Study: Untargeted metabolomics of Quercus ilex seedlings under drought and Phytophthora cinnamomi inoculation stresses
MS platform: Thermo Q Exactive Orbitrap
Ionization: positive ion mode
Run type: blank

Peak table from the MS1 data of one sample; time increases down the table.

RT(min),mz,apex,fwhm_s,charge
11.36,336.9302,3.2e5,2,-
11.36,167.9824,3.2e5,6,-
11.36,690.8277,3.2e5,3,-
11.36,189.0430,3.1e5,3,-
11.37,223.1299,3.5e5,4,-
11.37,304.9325,3.3e5,7,-
11.37,168.0256,2.8e5,3,-
11.37,334.9142,2.8e5,3,-
11.37,257.1354,3.6e5,18,-
11.37,215.9477,3.0e5,4,-
11.37,156.0263,2.9e5,2,-
11.37,230.8895,2.8e5,3,-
11.37,89.9608,2.5e5,2,-
11.38,281.1721,3.4e5,9,-
11.38,164.9902,3.1e5,6,-
11.38,267.1563,3.1e5,6,-
11.38,85.9628,2.7e5,2,-
11.39,285.1669,3.1e5,7,-
11.39,130.0554,2.7e5,3,-
11.39,405.2593,2.6e5,2,-
11.39,128.1431,3.3e5,6,-
11.39,237.0739,3.2e5,4,-
11.39,143.0381,2.7e5,2,-
11.40,133.0389,4.7e5,26,-
11.40,238.9067,3.2e5,3,-
11.40,634.8749,4.2e5,28,-
11.40,487.3594,3.8e5,5,-
11.40,101.0982,3.7e5,2,-
11.40,150.0178,3.6e5,5,-
11.40,136.0040,3.1e5,12,-
11.40,241.1041,2.5e5,3,-
11.41,161.0562,3.1e5,3,-
11.41,104.0097,2.6e5,3,-
11.41,120.0195,3.0e5,2,-
11.41,150.0081,2.8e5,3,-
11.42,626.6586,4.1e5,2,-
11.42,349.1825,3.2e5,12,-
11.42,141.0908,2.9e5,2,-
11.42,235.0095,2.7e5,3,-
11.42,127.0475,3.4e5,6,-
11.43,348.3230,7.2e5,2,-
11.43,124.9721,3.3e5,9,-
11.43,324.2164,3.1e5,8,-
11.43,207.0989,3.0e5,5,-
11.43,225.9993,2.8e5,2,-
11.43,221.9375,2.7e5,6,-
11.43,424.8450,2.3e5,3,-
11.44,174.0814,3.6e5,8,-
11.44,564.6430,3.4e5,1,-
11.44,258.9263,3.0e5,2,-
11.44,156.0263,2.6e5,6,-
11.44,159.9685,3.6e5,8,-
11.44,311.2553,3.5e5,18,-
11.44,230.8893,3.4e5,5,-
11.44,285.1670,3.4e5,8,-
11.44,241.1769,3.4e5,9,-
11.44,189.0431,3.0e5,3,-
11.44,408.9183,2.8e5,4,-
11.44,164.0010,2.7e5,4,-
11.45,267.1198,4.1e5,27,-
11.45,331.1582,4.0e5,64,-
11.45,425.3594,4.0e5,1,-
11.45,139.9876,3.4e5,3,-
11.45,167.9878,3.3e5,4,-
11.45,187.0573,3.6e5,2,-
11.45,502.8388,3.4e5,10,-
11.45,302.9361,3.2e5,2,-
11.45,150.0264,2.9e5,6,-
11.45,104.0097,2.9e5,3,-
11.45,167.0665,2.6e5,4,-
11.46,210.0064,3.4e5,3,-
11.46,293.9341,3.3e5,18,-
11.46,249.1833,2.6e5,7,-
11.46,123.0995,3.6e5,3,-
11.46,269.2082,3.2e5,5,-
11.46,385.2917,3.1e5,7,-
11.46,497.3957,3.0e5,8,-
11.46,315.9159,2.9e5,3,-
11.46,200.9733,2.9e5,3,-
11.46,89.9607,2.8e5,3,-
11.47,168.0257,2.9e5,3,-
11.47,150.0178,2.6e5,2,-
11.47,164.9906,3.1e5,9,-
11.47,305.2447,2.9e5,6,-
11.47,479.2607,2.9e5,5,-
11.48,159.0156,1.1e6,60,-
11.48,241.0287,5.1e5,86,-
11.48,223.1300,3.8e5,4,-
11.48,158.9973,2.9e5,2,-
11.48,193.0082,2.6e5,6,-
11.48,421.3279,3.8e5,3,-
11.48,267.1926,3.1e5,4,-
11.48,104.1067,2.7e5,3,-
11.49,449.3595,1.1e6,2,-
11.49,262.9068,3.9e5,5,-
11.49,71.9880,3.1e5,14,-
11.49,149.0342,2.8e5,3,-
11.49,275.0733,2.6e5,4,-
11.50,106.9993,2.9e5,3,-
11.50,90.0911,2.8e5,2,-
